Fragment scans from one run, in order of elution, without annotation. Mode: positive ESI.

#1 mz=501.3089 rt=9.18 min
strong (>30%): 115.125 297.232 438.316 456.364 483.305 484.409
medium (5-30%): 199.067 365.125 420.392 441.406 443.378 445.297 457.058 463.027

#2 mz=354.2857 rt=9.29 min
strong (>30%): 103.044 175.056 337.233
medium (5-30%): 309.160 336.372
weak (<5%): 119.058 175.933 255.158 267.007 291.271 337.843

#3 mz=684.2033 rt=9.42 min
strong (>30%): 221.084 225.043 341.018 355.070 359.029
medium (5-30%): 149.045 223.063 239.095 281.052 285.010 299.063 400.985 429.090 475.000

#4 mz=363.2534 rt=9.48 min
strong (>30%): 247.039 345.205
medium (5-30%): 148.978 257.251 265.217 305.000 318.086 346.219
weak (<5%): 222.939 233.172 235.272 261.204 300.084 303.157

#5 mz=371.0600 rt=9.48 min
strong (>30%): 195.036
medium (5-30%): 116.968 268.950 310.997 329.008 371.056
weak (<5%): 111.044 129.055 159.015 192.898 295.001 315.135 353.044 355.071

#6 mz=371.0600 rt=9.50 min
strong (>30%): 259.137 329.018 355.117
medium (5-30%): 129.070 147.046 195.091 241.116 268.302 294.978 311.177 315.094 325.317 326.201 353.196

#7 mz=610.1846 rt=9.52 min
strong (>30%): 355.070
medium (5-30%): 149.045 221.084 239.095 281.051 285.010 299.062 400.985 415.038 418.996
weak (<5%): 167.055 266.998 344.977 425.327

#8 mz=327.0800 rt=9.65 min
strong (>30%): 250.951
medium (5-30%): 104.966 174.956 295.117 309.067
weak (<5%): 249.221 253.267 256.950 267.189 281.192 282.161 285.171 291.245 310.206

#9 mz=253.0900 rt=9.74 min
strong (>30%): 235.164
medium (5-30%): 169.112 175.159 183.140 193.147 195.070 197.040 211.096 217.220
weak (<5%): 135.064 137.104 155.148 165.020 179.099

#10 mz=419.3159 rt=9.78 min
strong (>30%): 127.087 275.127 293.095 401.367
medium (5-30%): 149.036 247.095 265.315 345.217 356.328 359.318 373.213 374.222 402.197
weak (<5%): 377.049

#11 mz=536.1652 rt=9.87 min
strong (>30%): 149.045 281.051 299.062 415.037
medium (5-30%): 167.055 221.084 223.064 225.043 239.095 326.966 341.018 344.977 359.029
weak (<5%): 147.066

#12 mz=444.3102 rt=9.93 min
strong (>30%): 381.210 399.200 426.202
medium (5-30%): 169.134 325.211 339.223 345.213 363.216 372.157 384.236 385.092 386.044 408.363 427.348

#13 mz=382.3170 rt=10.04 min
strong (>30%): 103.033 175.061 337.209
medium (5-30%): 319.220 364.329 365.254
weak (<5%): 254.086 271.735 309.345 322.302 324.235 335.110 340.278 347.168

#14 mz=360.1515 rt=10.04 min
strong (>30%): 188.004 265.894 274.192 345.372 350.821

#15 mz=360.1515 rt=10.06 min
strong (>30%): 297.103 315.175 342.245 343.074
medium (5-30%): 123.041 161.153 183.108 191.181 197.007 234.118 279.250 300.221 304.165 314.227

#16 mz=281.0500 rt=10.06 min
strong (>30%): 281.052
medium (5-30%): 265.020
weak (<5%): 95.086 104.993 109.101 137.082 161.083 179.093 221.140 266.999

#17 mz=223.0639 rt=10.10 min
strong (>30%): 207.006
medium (5-30%): 177.042 205.124
weak (<5%): 137.097 163.042 165.139 167.171 177.991 195.186 209.117

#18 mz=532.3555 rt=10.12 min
strong (>30%): 375.173 431.235
medium (5-30%): 487.298
weak (<5%): 319.110 532.356

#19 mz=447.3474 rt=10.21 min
strong (>30%): 141.082 289.076 307.128 431.053
medium (5-30%): 99.040 148.996 273.124 311.252 353.176 391.255 402.191 429.351
weak (<5%): 389.137 431.996

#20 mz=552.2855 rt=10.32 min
strong (>30%): 451.165
medium (5-30%): 331.131 387.194 395.102 433.154
weak (<5%): 339.040 377.091

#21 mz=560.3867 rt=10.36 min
strong (>30%): 461.271 497.318 515.330 542.198 543.212
medium (5-30%): 285.205 325.220 385.281 462.253 481.045 494.879 501.095 516.220 525.333

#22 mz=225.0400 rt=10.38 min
strong (>30%): 207.129 209.014
medium (5-30%): 109.097 141.099 155.127 165.178 179.202 179.938 183.115 189.149 197.165 208.097
weak (<5%): 111.132 169.091

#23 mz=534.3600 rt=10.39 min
strong (>30%): 376.175 377.179 432.238 433.241 489.304 534.361
medium (5-30%): 375.171 488.300
weak (<5%): 206.102 218.931 239.080 278.816 414.823 431.238

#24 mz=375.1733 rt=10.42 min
strong (>30%): 263.047 319.110 375.173

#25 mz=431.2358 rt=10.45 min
strong (>30%): 98.984 319.110 375.173
medium (5-30%): 208.953 210.950 263.047 361.026
weak (<5%): 149.045 274.055 311.291 320.921 340.930 343.016 395.298

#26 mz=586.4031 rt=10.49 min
strong (>30%): 487.342 523.365 541.177 545.223 569.495
medium (5-30%): 335.197 351.376 425.340 431.318 463.392 505.429 526.330 528.406 568.373

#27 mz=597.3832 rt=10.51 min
strong (>30%): 435.266 500.031 552.338 579.380 580.528
medium (5-30%): 321.086 351.142 516.231 534.337 537.310 538.461 539.666 553.098 565.346

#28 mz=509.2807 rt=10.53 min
strong (>30%): 453.212 454.238
medium (5-30%): 326.261 337.266 422.331 446.200 464.390 466.667 491.424 492.424
weak (<5%): 397.312 449.152 473.257

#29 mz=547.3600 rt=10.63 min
strong (>30%): 502.263 529.270
medium (5-30%): 362.232 405.294 484.455 487.221 488.321 489.271 501.296 515.190 530.366
weak (<5%): 341.166 374.925 503.435

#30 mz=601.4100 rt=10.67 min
strong (>30%): 488.424 509.259 510.311 538.465 543.349 545.349 555.852 556.669 569.321 583.387 584.362
medium (5-30%): 317.273 387.306 559.274

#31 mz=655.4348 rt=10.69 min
strong (>30%): 545.438 597.426
medium (5-30%): 181.159 307.278 371.400 461.399 583.537 596.323 599.488 600.419 610.398 623.496 637.399 638.353

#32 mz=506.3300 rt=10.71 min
strong (>30%): 377.178 433.241 461.222 489.304
medium (5-30%): 376.175 432.237
weak (<5%): 100.112 162.928 251.236 298.128 353.185 375.174 405.157 431.226

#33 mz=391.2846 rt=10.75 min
strong (>30%): 113.096 148.983 279.098
medium (5-30%): 167.009 260.980
weak (<5%): 259.087 279.836 331.269 335.164 346.234 350.086 373.304 374.235

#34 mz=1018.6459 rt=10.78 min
strong (>30%): 967.326 1000.515
medium (5-30%): 293.230 528.466 531.280 532.362 750.833 756.562 816.304 830.729 878.649 920.808 958.050 982.337

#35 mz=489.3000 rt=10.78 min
strong (>30%): 376.176 377.178
medium (5-30%): 319.109 320.113 321.116 375.172 433.243
weak (<5%): 230.044 233.086 244.838 255.873 353.202 432.240 450.436

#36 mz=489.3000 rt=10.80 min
strong (>30%): 433.306
medium (5-30%): 376.219 377.218 432.323
weak (<5%): 431.338 471.345

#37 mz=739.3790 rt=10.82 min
strong (>30%): 545.360 554.373 596.460 641.573 679.364 681.641 694.779 703.393 721.372 722.554
medium (5-30%): 381.181 654.958 665.424 723.248

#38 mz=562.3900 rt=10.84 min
strong (>30%): 487.323 517.312 544.456
medium (5-30%): 431.302 441.384 461.423 465.327 474.279 483.408 499.262 517.952 527.038 531.444 545.405

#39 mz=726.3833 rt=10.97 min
strong (>30%): 342.197 364.352 366.397 433.239 541.466 604.505 628.663 639.413 665.770 681.562 683.154 688.400 690.218 708.423

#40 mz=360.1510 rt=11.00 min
strong (>30%): 152.063 179.849 186.940 201.154

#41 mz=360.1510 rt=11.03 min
strong (>30%): 297.149 315.114 342.146 343.292
medium (5-30%): 169.117 223.163 257.130 297.881 299.952 301.906 314.183 315.857 318.901 325.094

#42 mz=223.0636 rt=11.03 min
strong (>30%): 207.033 223.064
medium (5-30%): 209.012
weak (<5%): 164.002 177.981 210.991

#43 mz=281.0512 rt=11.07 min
strong (>30%): 221.124 263.267
medium (5-30%): 123.148 207.135 235.136 236.041 240.106 245.210 253.272 264.035
weak (<5%): 197.165 223.131 225.160 239.222

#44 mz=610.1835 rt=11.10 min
strong (>30%): 149.045 221.084 281.051 285.010 299.062 355.070
medium (5-30%): 167.056 225.043 239.095 266.999 344.977 400.985 418.996
weak (<5%): 415.037

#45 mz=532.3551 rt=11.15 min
strong (>30%): 375.173 431.235
medium (5-30%): 487.298 532.356
weak (<5%): 319.110

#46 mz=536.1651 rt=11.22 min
strong (>30%): 149.045 281.052 299.062 415.037
medium (5-30%): 167.056 221.085 223.064 239.095 326.966 341.018 344.977 359.029 377.179 378.182

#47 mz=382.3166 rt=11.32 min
strong (>30%): 103.080 175.012 337.285 364.240
medium (5-30%): 365.289
weak (<5%): 127.054 174.048 220.093 235.108 256.299 319.206 323.187 324.123 326.277

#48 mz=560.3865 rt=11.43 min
strong (>30%): 479.350 487.406 497.353 515.426 542.351 543.196
medium (5-30%): 123.108 430.341 462.242 481.408 500.564 502.464 504.246 525.190

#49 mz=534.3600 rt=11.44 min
strong (>30%): 376.176 377.179 432.238 433.241 489.304
medium (5-30%): 375.172 488.301 534.362
weak (<5%): 261.001 278.261 299.113 354.091 429.413 431.233

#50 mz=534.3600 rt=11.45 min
strong (>30%): 489.285
medium (5-30%): 432.236 433.233 488.329
weak (<5%): 431.246 487.475 489.936

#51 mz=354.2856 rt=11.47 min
strong (>30%): 103.039 175.079 337.239
medium (5-30%): 309.199
weak (<5%): 163.154 174.172 192.109 239.173 255.063 267.064 291.202 299.214 312.797 319.229

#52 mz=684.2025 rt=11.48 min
strong (>30%): 221.084 225.043 341.018 355.070 359.029 429.089
medium (5-30%): 149.045 223.065 239.094 281.051 285.010 299.062 400.985 475.004

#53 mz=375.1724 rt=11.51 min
strong (>30%): 263.047 319.110 375.173

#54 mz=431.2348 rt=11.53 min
strong (>30%): 98.984 319.110 375.173
medium (5-30%): 208.954 210.950 263.047
weak (<5%): 135.077 268.098 343.016 343.830 361.026 365.165 371.704 404.770

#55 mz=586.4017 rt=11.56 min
strong (>30%): 487.327 569.400
medium (5-30%): 201.136 431.314 435.408 489.149 505.440 522.833 523.461 526.419 541.409 542.746 563.217 568.212

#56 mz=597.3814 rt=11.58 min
strong (>30%): 356.103 453.930 478.304 534.428 539.525 552.207 578.837 579.604 580.329
medium (5-30%): 357.165 481.241 516.507 521.589 567.239

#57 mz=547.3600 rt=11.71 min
strong (>30%): 502.375 529.411
medium (5-30%): 362.377 442.364 487.269 488.443 515.344 530.353 538.630
weak (<5%): 288.308 371.376 401.403 503.426 506.088

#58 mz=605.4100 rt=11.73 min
strong (>30%): 547.378
medium (5-30%): 546.389
weak (<5%): 247.204 265.239 267.265 505.334 542.289 545.295 548.470 549.343 560.362 587.374 588.387

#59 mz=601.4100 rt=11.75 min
strong (>30%): 451.116 452.121 509.269 538.399 556.225 583.281 584.372
medium (5-30%): 198.960 449.870 488.238 503.264 517.073 545.237 555.525

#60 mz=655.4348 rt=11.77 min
strong (>30%): 545.416 597.403 599.333
medium (5-30%): 203.071 341.306 371.277 449.256 543.138 567.406 595.296 600.396 623.417 637.553 638.407

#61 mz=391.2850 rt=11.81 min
strong (>30%): 113.062 148.943 279.084
medium (5-30%): 166.922 261.067 373.331
weak (<5%): 237.221 279.907 329.223 330.876 335.186 345.407 346.266 374.323

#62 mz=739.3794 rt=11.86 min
strong (>30%): 439.267 486.767 554.478 609.364 641.457 659.243 682.503 694.485 721.465 722.360
medium (5-30%): 376.127 495.350 497.536 679.073

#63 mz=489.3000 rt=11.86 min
strong (>30%): 376.176 377.179
medium (5-30%): 320.113 321.114 375.171 432.244 433.241
weak (<5%): 107.985 112.988 155.096 156.145 353.222 383.785 468.031

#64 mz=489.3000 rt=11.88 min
strong (>30%): 433.258
medium (5-30%): 376.197 377.165 431.170 432.279
weak (<5%): 375.199 434.212 444.216 471.310 472.318

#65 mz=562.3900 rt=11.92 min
strong (>30%): 487.417 517.300 544.453 545.450
medium (5-30%): 367.268 431.221 432.338 461.382 481.054 498.803 499.503 504.514 505.295 516.536

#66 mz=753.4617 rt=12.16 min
strong (>30%): 267.056
medium (5-30%): 210.990 487.246 624.307 690.417 693.674 735.850 736.540
weak (<5%): 155.048 193.018 389.258 648.376 699.145 721.437

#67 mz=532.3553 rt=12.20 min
strong (>30%): 375.172 431.235
medium (5-30%): 487.298 532.355
weak (<5%): 319.109

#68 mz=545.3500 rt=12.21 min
strong (>30%): 464.676 500.533 528.359
medium (5-30%): 128.031 283.110 359.743 445.421 448.332 450.496 469.542 481.319 487.381 513.217 545.347

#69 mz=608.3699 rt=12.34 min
strong (>30%): 545.262 563.450 590.487 591.353 608.379
medium (5-30%): 465.270 507.357 508.345 517.675 528.758 546.789 551.304 552.387 553.223

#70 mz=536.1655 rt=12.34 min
strong (>30%): 149.045 281.051 299.062 415.038
medium (5-30%): 167.055 221.085 223.064 326.964 341.018 344.977 359.029 378.183 434.244 435.249

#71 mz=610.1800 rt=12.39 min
strong (>30%): 149.045 221.085 281.052 285.010 299.062 355.070
medium (5-30%): 167.056 225.043 239.095 266.999 344.976 400.985 415.038 418.996

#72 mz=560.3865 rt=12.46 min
strong (>30%): 431.262 487.323 497.153 515.427 542.442 543.436
medium (5-30%): 357.419 420.142 469.173 490.361 504.407 507.298 516.577 525.307

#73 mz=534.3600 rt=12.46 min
strong (>30%): 376.176 377.179 432.238 433.242 489.305
medium (5-30%): 375.173 431.230 488.299 534.361
weak (<5%): 127.162 321.113 348.792 386.727 475.841

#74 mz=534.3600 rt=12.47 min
strong (>30%): 489.282
medium (5-30%): 432.249 433.249 488.350
weak (<5%): 431.330 487.389 490.030

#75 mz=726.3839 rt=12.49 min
strong (>30%): 628.525 650.475 663.538 666.461 681.200 684.371 685.392 688.406 691.368 708.513 709.421
medium (5-30%): 442.139 645.616 694.573

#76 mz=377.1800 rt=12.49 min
strong (>30%): 320.113 321.116 377.179
medium (5-30%): 264.050 265.052
weak (<5%): 263.047 319.110

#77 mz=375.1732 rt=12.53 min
strong (>30%): 263.047 319.110 375.173

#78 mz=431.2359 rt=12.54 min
strong (>30%): 319.110 375.173
medium (5-30%): 98.984 263.047
weak (<5%): 208.953

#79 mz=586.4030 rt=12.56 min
strong (>30%): 487.294
medium (5-30%): 431.237 523.446 526.252 541.327 545.359 568.353 569.454
weak (<5%): 463.453 527.444 544.709 551.090 563.086 575.129

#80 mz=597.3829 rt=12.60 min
strong (>30%): 390.913 509.305 534.428 552.379 579.461 580.277
medium (5-30%): 454.514 465.367 515.548 516.461 543.259 551.474 553.489 581.277

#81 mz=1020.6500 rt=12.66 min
strong (>30%): 651.484 689.261 714.356 732.612 809.780 819.359 880.750 914.215 919.216 933.443 962.376 971.630 977.549 1003.056

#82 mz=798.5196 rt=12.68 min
strong (>30%): 613.554 780.564
medium (5-30%): 532.479 657.694 683.357 711.590 717.569 719.493 742.068 753.579 762.450 763.107 781.378 782.501

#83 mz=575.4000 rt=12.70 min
strong (>30%): 471.296 488.372 530.375 557.411 575.393
medium (5-30%): 390.465 432.320 487.389 490.577 501.914 515.125 539.183 547.250 558.483

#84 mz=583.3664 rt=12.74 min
strong (>30%): 520.360 525.251 538.312 565.314 566.444
medium (5-30%): 222.009 349.185 482.163 483.218 508.227 527.193 542.211 543.308 574.396

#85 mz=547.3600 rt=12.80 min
strong (>30%): 502.216 530.487
medium (5-30%): 362.228 405.316 487.354 488.358 529.418
weak (<5%): 442.247 489.364 491.014 502.971 515.271 528.428 538.437

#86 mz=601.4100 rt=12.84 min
strong (>30%): 516.307 538.338 543.195 545.358 556.449 583.493 584.530
medium (5-30%): 405.495 502.333 541.409 544.254 546.327 558.451 560.258

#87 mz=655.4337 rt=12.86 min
strong (>30%): 545.377 597.309 599.264 637.407
medium (5-30%): 369.395 371.209 470.406 509.981 543.297 592.548 595.580 600.339 610.457 638.436

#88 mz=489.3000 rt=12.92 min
strong (>30%): 376.176 377.179
medium (5-30%): 133.085 320.112 321.116 375.173 433.242
weak (<5%): 96.911 166.097 277.216 278.223 360.213 432.239 475.068

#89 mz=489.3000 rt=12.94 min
strong (>30%): 432.303 433.285
medium (5-30%): 376.206 377.222 472.339
weak (<5%): 426.197 431.268 471.207

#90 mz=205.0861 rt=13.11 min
strong (>30%): 163.916 187.109
medium (5-30%): 107.123 123.082 145.016 146.931 148.977 163.076 164.816
weak (<5%): 109.095 135.055 150.120 159.128 161.148

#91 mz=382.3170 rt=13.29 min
strong (>30%): 103.056 175.074 337.364
medium (5-30%): 323.183 364.325 365.214
weak (<5%): 247.138 261.214 319.298 324.262 325.189 338.085 346.331 347.194

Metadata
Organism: Mus musculus
Mass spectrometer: LTQ Orbitrap Velos
Study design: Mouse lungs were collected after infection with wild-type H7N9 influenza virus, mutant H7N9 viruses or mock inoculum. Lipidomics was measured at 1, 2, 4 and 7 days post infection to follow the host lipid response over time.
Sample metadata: method: lipidomics LC-MS/MS positive mode, LTQ Orbitrap Velos; treatment: mock infection (PBS); time: 2 days; material: lung
Dataset: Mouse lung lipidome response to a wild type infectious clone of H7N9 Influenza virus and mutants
